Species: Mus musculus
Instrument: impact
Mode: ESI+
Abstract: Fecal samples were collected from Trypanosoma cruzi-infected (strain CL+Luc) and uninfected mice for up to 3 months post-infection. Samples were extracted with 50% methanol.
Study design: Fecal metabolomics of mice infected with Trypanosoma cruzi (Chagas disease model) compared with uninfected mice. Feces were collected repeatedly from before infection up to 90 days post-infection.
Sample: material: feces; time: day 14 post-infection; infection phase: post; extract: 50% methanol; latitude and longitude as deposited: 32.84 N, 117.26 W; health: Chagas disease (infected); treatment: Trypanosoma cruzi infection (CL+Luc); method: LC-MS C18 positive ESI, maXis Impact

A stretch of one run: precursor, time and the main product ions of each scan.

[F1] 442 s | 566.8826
- >25%: 131.0763,165.0970,175.1387,303.1420,361.1873,477.2618,533.3503,540.3619,540.8634,563.3707

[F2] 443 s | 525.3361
- >25%: 525.3344
- 5-25%: 184.0779,496.3325,496.8309
- <5%: 104.1130,117.0983,341.3076,389.2213,447.2605,490.3223

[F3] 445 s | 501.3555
- >25%: 501.3550
- 5-25%: 467.3100,467.8113,499.3406,499.3774
- <5%: 117.0971,121.1069,131.0748,468.3113,498.3666

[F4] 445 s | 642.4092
- >25%: 642.4070
- 5-25%: 131.0762,165.0963,241.0373,469.3677,606.3974,606.8972
- <5%: 321.2414,470.3685,607.4001

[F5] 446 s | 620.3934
- >25%: 620.3938
- 5-25%: 131.0759,584.3826,584.8889
- <5%: 103.0827,117.0963,175.1375,321.2418,353.2023,585.3856

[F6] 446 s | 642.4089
- >25%: 642.4080
- 5-25%: 131.0753,165.0957,469.3663,606.3958,606.8972
- <5%: 117.0974,241.0369,346.2772,607.4001

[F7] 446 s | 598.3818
- >25%: 598.3821
- 5-25%: 131.0767,562.3715,562.8712
- <5%: 103.0813,117.0962,233.1781,419.2266,563.3759,563.8785

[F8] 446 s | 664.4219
- >25%: 664.4211
- 5-25%: 117.0964
- <5%: 99.0872,131.0755,175.1371,233.1797,628.4102,628.9092,635.4225,661.4597

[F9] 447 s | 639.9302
- >25%: 117.0974,131.0755,165.0959,175.1395,233.1771,606.3978,606.8994,613.4033,636.4250,636.9313

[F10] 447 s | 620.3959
- >25%: 620.3953
- <5%: 117.0960,131.0771,175.1379,405.2126,584.3836,584.8860,585.3914,591.3925,591.8981

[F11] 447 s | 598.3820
- >25%: 598.3818
- 5-25%: 562.3697
- <5%: 103.0460,117.0972,131.0755,175.1374,361.1869,562.8743,563.3724,569.3800

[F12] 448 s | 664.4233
- >25%: 664.4210
- <5%: 117.0977,131.0757,180.0933,377.1751,628.4080,628.9066,635.4167,661.4162,662.3994

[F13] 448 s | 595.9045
- >25%: 103.0457,117.0969,131.0757,175.1384,186.1304,419.2276,562.3675,562.8735,569.3768,569.8804

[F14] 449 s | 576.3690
- >25%: 576.3691
- 5-25%: 540.3576
- <5%: 117.0959,131.0768,175.1372,375.2002,433.2426,540.8595,541.3589,547.3661

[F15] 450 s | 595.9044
- >25%: 103.0454,117.0976,175.1381,361.1876,535.3077,562.3724,562.8707,569.3801,569.8788,593.3553

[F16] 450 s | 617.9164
- >25%: 103.0459,117.0965,131.0774,175.1375,233.1810,584.3835,584.8813,591.3939,614.4041,614.9084

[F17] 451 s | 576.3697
- >25%: 576.3685
- <5%: 117.0970,131.0764,175.1383,375.1996,433.2442,540.3597,540.8633,547.3649,547.8644

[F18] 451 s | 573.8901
- >25%: 103.0456,117.0959,175.1363,233.1796,433.2406,491.2860,540.3587,540.8545,547.3672,547.8697

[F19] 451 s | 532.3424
- >25%: 496.3307,532.3431
- 5-25%: 131.0762,496.8333,497.3363
- <5%: 117.0972,331.2094,385.2206,403.2149,529.3493

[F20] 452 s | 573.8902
- >25%: 103.0463,117.0968,133.0911,175.1380,375.2016,433.2444,491.2824,540.3562,547.3709,547.8640

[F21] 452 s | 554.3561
- >25%: 554.3553
- <5%: 117.0970,131.0755,175.1355,447.2564,518.3433,518.8493,525.3562,525.8566,551.3506

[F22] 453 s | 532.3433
- >25%: 496.3325,496.8347,532.3432
- 5-25%: 131.0762,497.3332
- <5%: 117.0972,327.1811,331.2138,447.2934,530.3188

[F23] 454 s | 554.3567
- >25%: 554.3557
- 5-25%: 525.3528
- <5%: 117.0976,175.1381,447.2629,505.3041,506.2989,518.3447,525.8522,526.3535

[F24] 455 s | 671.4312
- >25%: 671.4302
- 5-25%: 131.0752,635.4203,635.9174
- <5%: 117.0962,175.1380,455.3503,636.4214,636.9203,642.4206

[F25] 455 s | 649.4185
- >25%: 649.4171
- 5-25%: 117.0976,131.0766,613.4067,613.9077
- <5%: 103.0825,175.1387,614.4051,614.9005,647.4512

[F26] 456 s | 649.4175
- >25%: 649.4166
- 5-25%: 131.0760,613.4068,613.9050
- <5%: 117.0972,175.1379,189.1187,193.1189,614.4161,620.4092

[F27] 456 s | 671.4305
- >25%: 671.4292
- 5-25%: 117.0969
- <5%: 131.0761,175.1388,313.2029,565.3206,635.4197,635.9184,642.4262,642.9272

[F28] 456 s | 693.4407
- >25%: 693.4421
- <5%: 117.0964,131.0744,175.1383,609.3425,657.4344,664.4418,667.3831,690.4517,691.4296

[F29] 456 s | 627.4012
- >25%: 627.4020
- 5-25%: 131.0766,591.3917
- <5%: 103.0451,117.0977,175.1383,233.1788,591.8958,598.4069,625.4084

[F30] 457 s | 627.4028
- >25%: 627.4030
- <5%: 103.0450,117.0976,131.0761,175.1386,233.1791,361.1892,591.3957,591.8949,598.3990

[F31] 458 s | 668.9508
- >25%: 117.0974,175.1375,233.1774,348.2909,455.3551,635.4111,642.4237,642.9299,665.4430,665.9404

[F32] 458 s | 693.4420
- >25%: 693.4426
- 5-25%: 175.1386
- <5%: 117.0948,131.0771,157.1090,233.1802,657.4340,664.4419,664.9349,667.3893

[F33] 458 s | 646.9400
- >25%: 103.0453,117.0964,131.0760,175.1383,233.1786,463.2522,613.9095,620.4117,637.3793,643.4235

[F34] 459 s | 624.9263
- >25%: 117.0969,175.1374,233.1779,361.1833,477.2739,535.3093,593.3470,598.4028,621.4091,622.0330

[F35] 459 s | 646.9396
- >25%: 103.0454,117.0971,165.0960,175.1377,233.1785,405.2082,471.3852,620.4171,643.4314,643.9247

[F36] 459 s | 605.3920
- >25%: 605.3901
- <5%: 103.0445,117.0970,165.0961,175.1379,375.2032,569.3762,569.8849,576.3836,602.3724

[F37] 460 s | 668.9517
- >25%: 117.0969,175.1385,665.4411,665.9460
- 5-25%: 131.0767,389.2552,449.2412,455.3498,565.3190,642.9295

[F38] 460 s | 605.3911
- >25%: 605.3896
- 5-25%: 165.0956
- <5%: 117.0969,175.1386,375.2012,433.2431,549.3228,569.3743,576.3854,576.8918

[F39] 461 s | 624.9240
- >25%: 117.0973,175.1378,233.1796,389.2547,477.2710,591.3928,593.3492,598.4039,621.4202,622.0321

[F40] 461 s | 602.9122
- >25%: 103.0449,117.0955,165.0958,175.1357,313.2000,375.1996,549.3264,576.3833,576.8954,599.3994

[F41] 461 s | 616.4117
- >25%: 117.0972,205.1104,233.1777,419.2302,477.2664,535.3112,593.3546,612.8783,613.3793,613.8689

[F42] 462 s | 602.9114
- >25%: 103.0450,117.0973,165.0950,175.1397,375.1995,433.2403,569.3805,576.3852,576.8908,599.3988

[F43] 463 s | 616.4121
- >25%: 87.0504,103.0453,117.0970,147.0702,175.1388,419.2295,535.3087,593.3490,613.3779,613.8774

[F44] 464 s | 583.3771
- >25%: 583.3784
- <5%: 117.0972,131.0753,175.1387,389.2246,447.2532,505.3022,547.3727,554.3678,554.8841

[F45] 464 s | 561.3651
- >25%: 525.3502,525.8513,558.3603,561.3635
- 5-25%: 131.0755,175.1375,526.3582,558.0247,558.6921,559.3792

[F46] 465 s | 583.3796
- >25%: 583.3776
- 5-25%: 554.3747
- <5%: 117.0596,117.0977,131.0759,389.2179,447.2946,554.8782,555.3748,563.3483

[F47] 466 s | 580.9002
- >25%: 117.0964,131.0775,175.1383,389.2412,447.2574,505.3047,554.3742,554.8737,577.3907,577.8975

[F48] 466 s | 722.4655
- >25%: 722.4647
- 5-25%: 117.0958,131.0769
- <5%: 103.0460,115.0813,157.1292,175.1369,233.1761,686.4612,693.4619

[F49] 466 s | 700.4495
- >25%: 700.4496
- 5-25%: 131.0767,175.1366
- <5%: 103.0465,117.0965,233.1817,306.2813,664.4410,664.9410,665.4392

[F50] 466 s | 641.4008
- >25%: 641.4003
- 5-25%: 117.0973,131.0744,175.1391,605.3947,605.8926,606.3980,638.3935,638.8960
- <5%: 639.3820

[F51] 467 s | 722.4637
- >25%: 722.4640
- 5-25%: 117.0966
- <5%: 131.0762,175.1385,186.1293,233.1792,313.2010,377.1837,551.3125,667.3923

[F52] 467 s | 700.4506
- >25%: 700.4500
- <5%: 117.0971,131.0737,175.1380,186.1268,233.1796,389.2490,507.2826,623.3598,664.4365

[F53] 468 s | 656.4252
- >25%: 656.4243
- 5-25%: 117.0983,620.4100
- <5%: 131.0770,175.1403,361.1872,419.2285,620.9166,621.4230,651.3910

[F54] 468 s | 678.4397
- >25%: 678.4364
- <5%: 117.0983,131.0761,165.0947,175.1390,389.2509,642.4256,642.9230,643.4264,676.4232

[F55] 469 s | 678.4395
- >25%: 678.4375
- 5-25%: 117.0967,175.1370
- <5%: 108.0923,131.0769,233.1784,521.2964,642.9306,649.4365,676.4104

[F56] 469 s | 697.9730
- >25%: 117.0969,175.1381,186.1281,233.1786,313.1977,449.2370,565.3260,671.4515,671.9494,694.4614

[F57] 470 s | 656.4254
- >25%: 656.4238
- <5%: 117.0970,131.0742,175.1387,186.1281,233.1779,313.2041,389.2543,620.4146,620.9238

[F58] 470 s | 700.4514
- >25%: 700.4510
- <5%: 117.0973,157.1114,175.1384,233.1789,389.2569,391.1986,449.2363,507.2783,681.4059

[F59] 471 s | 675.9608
- >25%: 103.0459,117.0973,157.1287,175.1380,233.1764,289.1295,405.2138,579.3365,649.4376,672.4460

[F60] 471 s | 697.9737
- >25%: 103.0449,117.0972,175.1384,693.9689,694.4683,694.9671
- 5-25%: 233.1797,389.2543,623.3672,671.4415

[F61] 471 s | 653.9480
- >25%: 117.0974,175.1377,233.1810,361.1877,419.2313,477.2694,593.3564,627.4245,627.9198,651.3972

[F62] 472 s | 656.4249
- >25%: 656.4252
- <5%: 103.0461,117.0971,175.1386,361.1880,389.2541,419.2265,535.3132,627.4178,651.3995

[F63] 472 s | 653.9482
- >25%: 103.0453,117.0967,157.1075,175.1378,233.1810,535.3117,627.4254,627.9236,650.4354,651.4016

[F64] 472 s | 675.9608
- >25%: 99.0887,117.0977,157.1091,175.1380,389.2576,405.2072,637.3793,649.4374,672.4476,672.9417

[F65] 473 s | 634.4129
- >25%: 634.4117
- <5%: 87.0519,103.0456,117.0976,131.0749,175.1377,233.1792,313.1976,549.3217,607.3746

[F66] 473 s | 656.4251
- >25%: 656.4243
- <5%: 103.0449,117.0975,175.1380,361.1874,419.2279,477.2690,627.4208,627.9274,651.3921

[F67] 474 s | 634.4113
- >25%: 634.4111
- <5%: 103.0458,117.0968,157.1093,175.1372,375.2016,433.2412,491.2854,605.4102,607.3632

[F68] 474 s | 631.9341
- >25%: 103.0444,117.0974,157.1264,175.1363,233.1805,433.2404,491.2798,549.3257,605.4119,607.3666

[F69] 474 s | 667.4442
- >25%: 103.0457,117.0961,131.0765,175.1388,634.4104,634.9131,663.9113,664.4130,664.9156,665.4138

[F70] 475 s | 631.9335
- >25%: 103.0453,117.0975,157.1302,175.1387,233.1816,605.4094,605.8953,628.4225,628.9266,630.3838

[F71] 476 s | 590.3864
- >25%: 554.3750,554.8782,590.3827
- 5-25%: 117.0953,131.0737,532.6888,555.3743
- <5%: 99.0886,389.2554,533.0178

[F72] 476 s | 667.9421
- >25%: 115.0808,117.0963,131.0746,175.1386,521.2956,606.4014,634.4175,634.9134,664.4147,664.9028

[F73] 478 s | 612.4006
- >25%: 612.3984
- 5-25%: 117.0975
- <5%: 115.0805,157.1273,175.1379,331.1734,389.2500,552.3773,583.3907,583.9001

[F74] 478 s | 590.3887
- >25%: 554.3738,554.8775,590.3851
- 5-25%: 117.0981,131.0780,411.3636,505.3332,533.0248,555.3786,587.3572

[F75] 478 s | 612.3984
- >25%: 612.3973
- 5-25%: 117.0977
- <5%: 117.0610,279.2319,389.2238,389.2547,447.2635,505.3005,576.3953,583.3942

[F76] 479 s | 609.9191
- >25%: 108.0928,115.0804,117.0983,165.0956,175.1379,447.2544,583.3962,583.9005,584.3903,607.0576

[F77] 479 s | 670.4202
- >25%: 670.4207
- 5-25%: 103.0459,117.0971,131.0752,429.2885,634.4076,634.9132,635.4195,667.4077,667.9150

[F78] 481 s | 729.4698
- >25%: 729.4719
- 5-25%: 175.1381
- <5%: 117.0966,157.1093,157.1282,186.1289,233.1775,389.2540,391.1911,681.4031

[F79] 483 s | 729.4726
- >25%: 729.4711
- 5-25%: 117.0968
- <5%: 157.1095,158.0815,175.1387,186.1284,233.1788,389.2532,391.1957,681.4005

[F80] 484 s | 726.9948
- >25%: 99.0867,115.0814,117.0969,175.1378,233.1778,447.2926,449.2334,681.4095,723.4821,723.9792

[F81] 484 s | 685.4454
- >25%: 685.4446
- 5-25%: 117.0978
- <5%: 175.1377,233.1773,371.2429,419.2280,477.2668,505.3376,535.3115,593.3557

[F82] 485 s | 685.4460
- >25%: 685.4457
- 5-25%: 117.0969
- <5%: 157.1089,175.1364,233.1800,389.2499,419.2261,447.2953,535.3100,651.3953

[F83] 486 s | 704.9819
- >25%: 99.0865,115.0808,117.0969,157.1096,175.1374,233.1783,405.2096,579.3403,695.4219,701.4719

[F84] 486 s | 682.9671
- >25%: 117.0966,157.1288,175.1385,186.1300,233.1784,389.2513,419.2343,477.2690,651.3940,679.4559

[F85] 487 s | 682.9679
- >25%: 103.0451,117.0978,157.1291,175.1378,186.1279,233.1780,447.2934,535.3072,651.3921,679.4557

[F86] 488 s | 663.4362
- >25%: 663.4321
- 5-25%: 117.0967
- <5%: 103.0445,157.1272,175.1375,433.2407,447.2975,491.2853,549.3287,607.3777

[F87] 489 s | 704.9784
- >25%: 117.0972,701.4691,701.9703
- 5-25%: 103.0450,115.0809,157.1089,157.1232,175.1380,389.2570,447.2844

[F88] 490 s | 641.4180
- >25%: 641.4182
- 5-25%: 117.0982,175.1373,581.3783,581.7223
- <5%: 81.0379,115.0807,563.3505,612.4096,639.3929

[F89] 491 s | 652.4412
- >25%: 87.0519,117.0969,157.1282,175.1371,491.2829,596.3871,648.9095,649.4129,650.0806,650.4083

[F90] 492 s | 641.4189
- >25%: 641.4191
- <5%: 117.0965,157.1283,175.1366,389.2223,389.2496,447.2588,447.2914,581.3782,612.4127

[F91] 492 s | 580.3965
- >25%: 115.0844,117.0981,157.1084,175.1368,331.2174,389.2554,390.2633,447.2964,539.3112,563.3707

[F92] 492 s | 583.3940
- >25%: 583.3943
- 5-25%: 117.0979,175.1376,331.2131,389.2501,447.2957,563.3790
- <5%: 371.2418,580.3486,580.6908

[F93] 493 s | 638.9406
- >25%: 117.0984,157.1118,175.1381,389.2569,581.3869,612.4213,612.9153,613.4202,635.4193,635.7305

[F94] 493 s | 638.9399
- >25%: 117.0613,117.0973,157.1285,175.1371,233.1772,389.2145,581.7147,612.4147,612.9246,635.4219

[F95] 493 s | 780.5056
- >25%: 780.5067
- 5-25%: 117.0970,175.1388
- <5%: 157.1085,157.1275,233.1803,389.2556,667.3979,725.4311,778.8668

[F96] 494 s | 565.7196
- >25%: 117.0964,175.1376,255.1595,331.2099,371.2445,495.2841,505.3347,562.6663,563.3351,563.3789

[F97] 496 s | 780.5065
- >25%: 780.5060
- 5-25%: 117.0974,175.1381
- <5%: 99.0880,157.1079,186.1284,313.2033,447.2976,667.3956,725.4387

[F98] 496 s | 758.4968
- >25%: 758.4930
- 5-25%: 117.0971,175.1384
- <5%: 157.1269,186.1289,233.1798,331.2115,389.2540,681.4042,739.4408

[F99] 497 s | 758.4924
- >25%: 758.4932
- 5-25%: 117.0976
- <5%: 99.0876,175.1373,186.1290,233.1802,389.2550,447.2967,449.2373,739.4515

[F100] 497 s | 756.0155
- >25%: 117.0979,157.1277,175.1372,186.1274,233.1789,389.2555,447.3001,739.4494,752.5048,753.0094
